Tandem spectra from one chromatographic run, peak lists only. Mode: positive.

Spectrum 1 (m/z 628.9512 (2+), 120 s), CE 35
mz,intensity
173.4637,999
133.0852,766
173.4540,366
177.1112,314
740.8768,143
341.3381,129
851.6613,126
712.1127,123
231.1039,122
568.2734,119
369.1295,113
482.0711,112
199.1236,109
221.1382,108

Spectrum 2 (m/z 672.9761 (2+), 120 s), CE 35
mz,intensity
133.0855,999
221.1376,658
177.1115,541
173.4612,434
147.3560,402
147.3651,347
697.2962,295
147.3762,287
956.2013,287
646.8882,268
147.3459,265
611.2653,265
1077.5479,252
257.3014,248

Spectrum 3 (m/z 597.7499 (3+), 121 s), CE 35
mz,intensity
177.1113,999
173.4658,374
173.4553,328
199.1242,271
309.1891,255
243.1492,242
375.2121,242
1287.4207,242
1334.8777,231
265.1637,222
618.1943,213
692.1736,204
221.1381,198
308.8926,198

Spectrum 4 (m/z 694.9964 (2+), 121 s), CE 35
mz,intensity
133.0852,999
173.4582,782
177.1112,593
221.1376,231
341.3395,161
1344.9447,131
1350.9015,129
265.1642,119
828.5201,114
855.5045,91
199.1243,87
131.0694,87
780.3441,86
385.3651,85

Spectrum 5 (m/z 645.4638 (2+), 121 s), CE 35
mz,intensity
133.0852,999
177.1114,332
1101.7426,280
638.9568,277
877.4922,254
134.0887,246
647.4668,236
789.4442,235
965.5493,233
921.5157,226
833.4683,225
1057.7129,210
969.6653,203
745.4160,192

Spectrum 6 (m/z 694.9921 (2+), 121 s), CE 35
mz,intensity
133.0852,999
173.4646,792
177.1111,539
173.4550,463
221.1380,240
1344.9524,169
199.1246,152
1080.7871,137
353.2151,113
385.3659,109
161.3320,98
891.6182,98
173.4389,94
224.5884,91

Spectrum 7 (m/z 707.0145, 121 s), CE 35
mz,intensity
89.0598,999
133.0861,691
294.0870,294
89.9027,278
341.2085,237
100.0238,227
608.2334,210

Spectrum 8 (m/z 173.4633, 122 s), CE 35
mz,intensity
173.4624,999
124.3727,145
154.5128,140
133.3676,130
58.0279,117
86.8291,116
73.7319,114
161.6596,113
53.8316,112
73.2466,111
83.5666,108
88.7857,107
81.8430,105
83.5765,102

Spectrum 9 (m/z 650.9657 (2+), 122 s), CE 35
mz,intensity
173.4594,999
133.0852,638
177.1111,328
221.1376,219
1082.5886,119
369.8088,107
234.2243,105
252.0031,102
422.8259,100
543.3808,98
258.2175,91
149.3728,87
173.8991,82
152.9461,77

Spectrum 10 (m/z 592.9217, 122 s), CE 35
mz,intensity
89.0592,999
133.0855,699
427.6818,350
546.8254,337
461.1924,330
428.6891,320
90.0968,309
142.8850,295
118.9334,286
500.6612,268

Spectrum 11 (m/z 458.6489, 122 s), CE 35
mz,intensity
89.0593,999
132.9109,949
150.1115,927
427.0293,882
328.7221,880
356.1494,853
427.2145,851
309.7477,841
453.4081,839
254.2698,835
190.7894,829
137.0824,802
99.1090,762
84.9054,761

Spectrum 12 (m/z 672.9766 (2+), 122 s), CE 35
mz,intensity
173.4645,999
133.0852,734
173.4551,510
177.1112,369
221.1371,343
283.2617,268
1301.9368,179
325.4189,169
1098.7458,137
375.6640,128
210.1616,127
274.9951,125
777.6374,125
312.9486,122

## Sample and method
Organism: Homo sapiens
Instrument: Obitrap ID-X Tribrid
Time: 790 days post-mortem
Method: HILIC, positive ESI, metabolomics
Material: tibial bone
Decomposition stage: Skeletonised
Clinical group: deceased body donor
Data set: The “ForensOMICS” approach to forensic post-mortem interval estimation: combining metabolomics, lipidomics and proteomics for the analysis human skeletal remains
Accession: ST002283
